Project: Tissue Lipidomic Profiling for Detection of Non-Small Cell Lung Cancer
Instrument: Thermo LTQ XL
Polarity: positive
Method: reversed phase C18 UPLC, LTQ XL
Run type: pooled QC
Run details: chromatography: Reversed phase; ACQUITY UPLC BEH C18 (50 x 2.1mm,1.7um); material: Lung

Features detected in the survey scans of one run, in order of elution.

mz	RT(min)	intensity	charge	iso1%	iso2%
794.604	10.82	7.0e5	-	-	-
82.733	10.82	1.4e5	-	-	-
744.589	10.84	2.8e6	1	39	6
102.091	10.84	4.1e5	1	4	-
814.620	10.84	2.5e5	1	17	-
59.060	10.85	1.4e6	-	-	-
61.064	10.85	1.5e5	-	-	-
812.616	10.88	3.7e6	1	45	-
90.292	10.88	1.9e5	-	-	-
84.080	10.89	5.7e5	-	-	-
744.554	10.91	1.8e6	1	32	-
748.584	10.91	1.8e6	1	33	6
121.122	10.92	5.7e5	-	-	-
84.080	10.92	5.5e5	-	-	-
102.091	10.94	4.5e5	-	-	-
59.060	10.95	1.4e6	1	2	-
84.080	10.95	5.4e5	-	-	-
770.603	10.98	1.8e5	1	41	13
745.618	10.98	1.6e5	-	-	-
121.122	11.00	5.7e5	-	-	-
87.841	11.00	1.7e5	-	-	-
774.600	11.06	1.4e6	1	31	6
634.539	11.06	5.0e5	1	26	5
790.559	11.08	3.7e6	1	42	6
87.841	11.08	2.0e5	-	-	-
80.067	11.10	2.9e5	-	-	-
794.587	11.11	1.8e5	-	-	-
59.060	11.13	1.3e6	-	-	-
80.178	11.13	1.3e5	-	-	-
82.957	11.14	2.9e5	-	-	-
80.178	11.17	1.4e5	-	-	-
720.590	11.19	6.3e6	1	43	6
59.060	11.19	1.3e6	-	-	-
102.091	11.19	4.5e5	-	-	-
80.067	11.19	3.6e5	-	-	-
660.554	11.19	2.4e5	1	37	-
746.606	11.22	6.1e6	1	45	7
82.957	11.22	3.5e5	-	-	-
83.069	11.22	1.4e5	-	-	-
121.122	11.28	5.8e5	-	-	-
102.091	11.28	4.2e5	-	-	-
64.015	11.29	2.6e5	-	-	-
59.060	11.31	1.2e6	-	-	-
84.080	11.31	5.4e5	-	-	-
796.621	11.35	1.6e6	1	38	6
121.122	11.36	5.5e5	-	-	-
102.091	11.36	3.8e5	-	-	-
59.060	11.39	1.1e6	-	-	-
772.620	11.39	5.9e5	1	33	-
84.080	11.42	5.7e5	-	-	-
61.064	11.42	1.5e5	-	-	-
64.015	11.44	2.7e5	-	-	-
102.127	11.45	6.3e5	-	-	-
102.127	11.48	6.4e5	-	-	-
64.015	11.50	2.5e5	-	-	-
102.127	11.53	5.9e5	-	-	-
121.122	11.53	5.4e5	-	-	-
102.127	11.56	5.7e5	-	-	-
59.060	11.59	1.0e6	-	-	-
84.080	11.61	6.1e5	-	-	-
121.122	11.61	5.9e5	-	-	-
83.619	11.61	2.2e5	-	-	-
770.567	11.62	2.4e5	1	48	10
78.091	11.62	1.4e5	-	-	-
59.060	11.64	1.0e6	1	3	13
59.060	11.68	1.2e6	-	-	-
752.559	11.69	5.4e6	1	47	7
83.619	11.69	3.1e5	-	-	-
83.730	11.69	1.3e5	-	-	-
59.060	11.71	1.2e6	-	-	-
778.572	11.71	2.1e5	1	50	-
61.064	11.71	1.2e5	-	-	-
838.631	11.72	7.3e5	1	41	8
102.091	11.72	4.0e5	-	-	-
59.060	11.74	1.0e6	-	-	-
702.543	11.75	3.3e6	-	-	-
78.061	11.75	1.8e5	-	-	-
59.060	11.77	1.2e6	-	-	-
102.091	11.78	4.3e5	-	-	-
59.060	11.80	1.0e6	-	-	-
611.542	11.80	3.0e5	1	14	-
703.546	11.81	1.4e6	1	11	-
610.539	11.84	1.1e6	-	-	-
102.091	11.84	4.3e5	-	-	-
121.122	11.86	5.6e5	-	-	-
84.080	11.86	5.5e5	-	-	-
728.558	11.89	5.8e5	1	33	-
64.015	11.89	3.3e5	-	-	-
636.555	11.90	1.2e6	1	28	3
59.060	11.90	1.1e6	-	-	-
84.080	11.90	5.4e5	-	-	-
102.091	11.90	3.9e5	-	-	-
102.127	11.92	7.2e5	-	-	-
84.080	11.93	5.5e5	-	-	-
772.620	11.95	3.8e5	1	36	-
59.060	11.96	8.4e5	-	-	-
102.127	11.99	7.2e5	-	-	-
384.347	11.99	3.7e5	-	-	-
121.122	12.01	5.4e5	-	-	-
102.091	12.01	4.1e5	-	-	-
102.127	12.02	7.7e5	-	-	-
84.080	12.02	5.5e5	-	-	-
64.015	12.04	2.8e5	-	-	-
102.127	12.07	7.9e5	1	5	-
121.122	12.07	5.0e5	-	-	-
59.060	12.07	4.6e5	-	-	-
121.122	12.10	5.3e5	-	-	-
102.127	12.12	7.7e5	1	5	-
102.127	12.13	7.5e5	-	-	-
84.080	12.13	5.4e5	-	-	-
102.127	12.16	7.7e5	-	-	-
59.060	12.16	5.4e5	-	-	-
102.091	12.18	4.1e5	-	-	-
102.127	12.21	6.6e5	-	-	-
84.080	12.21	5.7e5	-	-	-
566.550	12.23	8.1e5	1	24	-
754.573	12.23	1.4e5	-	-	-
785.652	12.24	4.3e5	1	31	-
102.091	12.24	3.7e5	-	-	-
84.735	12.24	1.8e5	-	-	-
59.060	12.26	7.1e5	-	-	-
84.080	12.27	5.5e5	-	-	-
64.015	12.29	2.3e5	-	-	-
102.127	12.30	6.4e5	-	-	-
84.735	12.30	3.7e5	-	-	-
59.060	12.32	1.1e6	-	-	-
728.558	12.33	5.1e5	1	30	-
102.127	12.35	5.2e5	-	-	-
59.060	12.36	1.3e6	-	-	-
762.601	12.41	9.4e6	1	47	8
84.735	12.41	5.4e5	-	-	-
84.846	12.41	2.4e5	-	-	-
121.122	12.42	5.9e5	-	-	-
87.625	12.44	4.6e5	-	-	-
815.632	12.45	1.6e5	-	-	-
59.060	12.49	1.4e6	-	-	-
814.629	12.49	3.6e5	-	-	-
796.582	12.49	2.2e5	1	40	-
761.641	12.49	1.6e5	1	15	7
84.080	12.51	5.6e5	-	-	-
61.064	12.51	1.5e5	-	-	-
59.060	12.52	1.4e6	-	-	-
788.616	12.57	1.4e7	1	50	11
759.637	12.57	3.0e6	1	36	-
87.625	12.57	8.1e5	-	-	-
84.080	12.57	5.8e5	-	-	-
87.737	12.57	3.9e5	-	-	-
84.405	12.57	1.6e5	-	-	-
78.091	12.58	1.9e5	-	-	-
102.091	12.63	4.6e5	-	-	-
121.122	12.64	6.2e5	-	-	-
87.625	12.65	7.7e5	-	-	-
84.080	12.65	5.8e5	-	-	-
811.668	12.67	4.2e6	1	49	8
59.060	12.67	1.5e6	1	2	9
90.187	12.67	2.2e5	-	-	-
59.060	12.70	1.4e6	1	2	10
102.127	12.73	5.4e5	-	-	-
64.015	12.73	2.4e5	-	-	-
84.080	12.74	5.9e5	-	-	-
59.060	12.76	1.1e6	-	-	-
121.122	12.76	5.7e5	-	-	-
87.625	12.76	4.3e5	-	-	-
102.127	12.77	6.3e5	-	-	-
59.060	12.80	1.0e6	-	-	-
64.015	12.80	2.3e5	-	-	-
785.653	12.82	1.0e6	1	30	6
84.080	12.83	5.3e5	-	-	-
59.060	12.86	8.6e5	1	2	-
102.127	12.89	7.2e5	-	-	-
84.080	12.89	5.7e5	-	-	-
121.122	12.91	5.7e5	-	-	-
102.127	12.94	7.0e5	-	-	-
84.080	12.97	5.7e5	-	-	-
102.127	12.99	7.8e5	-	-	-
59.060	13.00	4.7e5	-	-	-
102.127	13.05	7.9e5	-	-	-
84.080	13.09	5.4e5	-	-	-
59.060	13.09	4.4e5	-	-	-
565.565	13.21	1.6e5	1	23	4
102.127	13.24	7.6e5	-	-	-
102.091	13.36	3.9e5	-	-	-
59.060	13.40	6.9e5	1	3	16
121.122	13.40	5.8e5	-	-	-
64.015	13.40	2.8e5	-	-	-
84.080	13.44	5.9e5	-	-	-
746.570	13.48	3.2e6	1	45	6
59.060	13.48	8.4e5	1	2	13
102.091	13.48	4.3e5	-	-	-
82.953	13.48	1.8e5	-	-	-
102.127	13.51	7.0e5	-	-	-
84.080	13.55	5.8e5	-	-	-
59.060	13.59	7.2e5	-	-	-
758.219	13.59	1.3e5	1	56	35
59.060	13.63	5.7e5	-	-	-
102.127	13.66	8.1e5	1	4	-
102.091	13.66	3.8e5	-	-	-
102.127	13.82	7.9e5	1	4	-
84.080	13.82	5.6e5	-	-	-
799.669	13.94	5.9e5	1	33	6
102.091	13.94	4.7e5	-	-	-
61.064	13.94	1.1e5	-	-	-
780.590	13.97	8.6e5	1	34	4
813.683	13.97	2.4e5	1	50	7
831.694	14.01	3.9e5	1	35	7
772.619	14.01	1.5e5	1	40	10
103.111	14.01	1.3e5	-	-	-
59.060	14.05	8.4e5	-	-	-
84.080	14.05	6.9e5	-	-	-
384.347	14.05	6.6e5	-	-	-
102.091	14.05	4.8e5	-	-	-
773.652	14.05	4.2e5	1	29	-
121.122	14.09	8.5e5	-	-	-
64.015	14.09	3.2e5	1	1	-
586.538	14.09	2.9e5	1	21	3
73.620	14.09	2.3e5	-	-	-
59.060	14.13	9.9e5	-	-	-
662.572	14.16	6.1e6	1	46	6
73.732	14.16	1.5e5	-	-	-
748.621	14.20	1.4e6	1	26	6
612.555	14.20	1.1e6	1	24	4
774.635	14.24	3.5e5	1	35	8
121.122	14.28	1.0e6	-	-	-
84.080	14.28	7.1e5	-	-	-
102.127	14.28	6.4e5	-	-	-
876.681	14.28	1.4e5	1	49	9
730.574	14.35	2.0e6	1	39	4
780.588	14.35	1.7e5	1	42	-
638.571	14.39	2.8e6	1	41	4
70.953	14.39	1.6e5	-	-	-
59.060	14.47	1.2e6	-	-	-
102.091	14.47	5.8e5	-	-	-
647.456	14.47	2.3e5	1	40	-
813.685	14.50	2.4e7	1	52	14
90.411	14.50	1.4e6	-	-	-
90.522	14.50	7.2e5	-	-	-
90.634	14.50	1.6e5	-	-	-
78.091	14.54	3.5e5	-	-	-
790.630	14.54	2.1e5	1	38	-
594.579	14.54	1.5e5	1	27	-
813.647	14.54	1.5e5	1	53	-
816.644	14.54	1.2e5	1	45	14
59.060	14.58	1.3e6	1	2	18
646.612	14.58	8.3e5	1	32	5
787.669	14.62	1.1e7	1	50	10
87.520	14.62	6.5e5	-	-	-
87.631	14.62	3.1e5	-	-	-
839.697	14.62	2.4e5	1	48	12
620.595	14.62	1.8e5	1	31	-
121.122	14.66	1.3e6	-	-	-
84.080	14.73	9.0e5	-	-	-
102.127	14.73	6.6e5	-	-	-
810.679	14.73	1.9e5	1	51	-
832.237	14.73	1.2e5	1	59	-
784.663	14.77	1.4e5	1	42	16
815.699	14.81	2.0e6	1	42	4
102.091	14.85	6.2e5	-	-	-
61.064	14.85	2.3e5	-	-	-
84.080	14.89	7.8e5	-	-	-
789.683	14.89	4.9e5	1	39	7
827.698	14.89	4.3e5	1	35	-
634.611	14.92	2.0e5	1	28	6
878.697	14.92	2.0e5	1	46	13
846.619	14.92	1.6e5	1	45	12
801.685	14.96	4.0e6	1	48	7
614.571	14.96	1.2e6	1	24	3
102.091	14.96	7.0e5	-	-	-
102.127	14.96	6.9e5	-	-	-
64.015	14.96	3.6e5	-	-	-
89.077	14.96	2.2e5	-	-	-
640.586	15.00	1.1e6	1	27	4
84.080	15.04	8.2e5	-	-	-
384.346	15.04	3.1e5	1	15	3
854.697	15.04	1.2e5	1	39	11
632.631	15.04	1.1e5	1	32	-
102.127	15.07	8.1e5	-	-	-
64.015	15.07	3.4e5	-	-	-
606.615	15.07	1.4e5	1	32	-
648.628	15.15	8.7e6	1	45	8
121.122	15.15	1.8e6	-	-	-
841.713	15.15	5.5e5	1	43	9
72.071	15.15	5.1e5	-	-	-
61.064	15.15	3.4e5	-	-	-
630.615	15.15	1.9e5	1	51	-
59.060	15.19	1.2e6	-	-	-
622.612	15.19	9.3e5	1	26	5
78.091	15.19	3.8e5	1	2	-
815.700	15.22	1.6e7	1	52	14
90.746	15.22	4.7e5	-	-	-
103.111	15.22	3.5e5	-	-	-
59.060	15.26	1.1e6	-	-	-
61.064	15.30	3.3e5	-	-	-
59.060	15.34	8.8e5	-	-	-
84.080	15.34	8.1e5	-	-	-
102.091	15.34	7.0e5	1	3	-
812.696	15.34	1.9e5	1	36	-
650.642	15.38	2.4e5	1	31	-
102.127	15.45	8.6e5	-	-	-
817.714	15.45	3.8e5	1	28	9
636.628	15.49	7.1e5	1	24	4
102.091	15.49	6.8e5	-	-	-
829.714	15.49	2.2e5	1	40	9
642.601	15.49	1.9e5	1	28	-
121.122	15.53	1.8e6	-	-	-
103.111	15.53	3.5e5	-	-	-
102.127	15.57	9.6e5	-	-	-
64.015	15.57	3.3e5	1	2	-
634.648	15.57	1.4e5	1	39	-
102.127	15.64	9.8e5	-	-	-
84.080	15.64	8.6e5	-	-	-
64.015	15.68	2.7e5	-	-	-
650.644	15.72	3.8e6	1	44	6
103.111	15.72	3.7e5	-	-	-
72.295	15.72	2.2e5	-	-	-
843.730	15.72	1.2e5	1	53	13
121.122	15.76	2.0e6	-	-	-
84.080	15.76	9.8e5	-	-	-
102.127	15.76	9.5e5	-	-	-
59.060	15.76	6.2e5	-	-	-
78.091	15.79	2.1e5	-	-	-
102.127	15.83	9.6e5	-	-	-
102.091	15.83	5.9e5	-	-	-
84.080	15.87	9.1e5	-	-	-
103.111	15.87	4.0e5	-	-	-
102.127	15.91	1.0e6	-	-	-
121.122	15.95	1.9e6	-	-	-
61.064	15.95	2.2e5	-	-	-
84.080	15.99	9.2e5	-	-	-
102.127	16.04	1.0e6	-	-	-
84.080	16.07	9.2e5	-	-	-
103.111	16.09	4.2e5	-	-	-
61.064	16.11	2.1e5	-	-	-
59.060	16.12	3.6e5	-	-	-
78.091	16.14	2.4e5	-	-	-
84.080	16.15	9.8e5	-	-	-
880.718	16.18	1.2e6	1	58	9
102.091	16.18	7.1e5	-	-	-
59.060	16.18	5.1e5	-	-	-
894.752	16.18	1.3e5	1	57	14
103.111	16.20	5.1e5	-	-	-
78.091	16.20	2.8e5	-	-	-
59.060	16.21	4.1e5	-	-	-
61.064	16.21	3.1e5	-	-	-
102.127	16.23	1.1e6	-	-	-
121.122	16.24	2.2e6	-	-	-
59.060	16.24	4.9e5	-	-	-
84.080	16.27	1.0e6	-	-	-
59.060	16.27	3.7e5	-	-	-
102.127	16.35	1.0e6	-	-	-
59.060	16.35	4.4e5	-	-	-
121.122	16.37	2.4e6	-	-	-
102.127	16.38	1.0e6	-	-	-
818.721	16.38	1.1e5	1	56	20
61.064	16.40	3.8e5	1	2	-
102.091	16.41	7.7e5	-	-	-
59.060	16.41	7.2e5	-	-	-
78.091	16.41	3.6e5	-	-	-
844.737	16.41	2.5e5	1	47	13
121.122	16.43	2.5e6	-	-	-
103.111	16.43	5.3e5	-	-	-
102.127	16.44	9.5e5	-	-	-
121.122	16.46	2.5e6	-	-	-
896.770	16.46	1.5e6	1	51	9
59.060	16.46	8.6e5	-	-	-
103.111	16.46	5.3e5	-	-	-
78.091	16.46	4.4e5	-	-	-
870.754	16.47	6.8e5	1	47	12
64.015	16.47	3.1e5	-	-	-
61.064	16.49	4.2e5	-	-	-
102.091	16.50	8.2e5	-	-	-
920.768	16.51	2.2e5	1	56	-
103.111	16.54	5.5e5	-	-	-
59.060	16.56	6.8e5	-	-	-
121.122	16.57	2.6e6	1	5	-
102.091	16.57	8.0e5	-	-	-
102.127	16.59	1.0e6	-	-	-
84.080	16.60	1.1e6	-	-	-
922.784	16.62	3.7e5	1	53	-
59.060	16.63	7.7e5	-	-	-
103.111	16.63	5.8e5	-	-	-
61.064	16.63	4.2e5	-	-	-
102.127	16.65	9.9e5	-	-	-
846.754	16.69	1.3e6	1	37	6
84.080	16.69	1.1e6	-	-	-
820.737	16.69	3.2e5	1	51	13
84.080	16.72	1.2e6	-	-	-
59.060	16.72	1.1e6	1	1	-
61.064	16.72	5.1e5	1	3	-
872.771	16.74	4.9e6	1	56	11
898.786	16.74	2.9e6	1	57	12
78.091	16.74	6.4e5	-	-	-
64.015	16.74	3.1e5	-	-	-
96.976	16.74	2.7e5	-	-	-
99.867	16.74	1.4e5	-	-	-
97.087	16.74	1.4e5	-	-	-
59.060	16.75	1.1e6	-	-	-
102.091	16.75	8.5e5	-	-	-
103.111	16.78	6.0e5	-	-	-
78.091	16.78	6.0e5	-	-	-
102.091	16.80	9.2e5	-	-	-
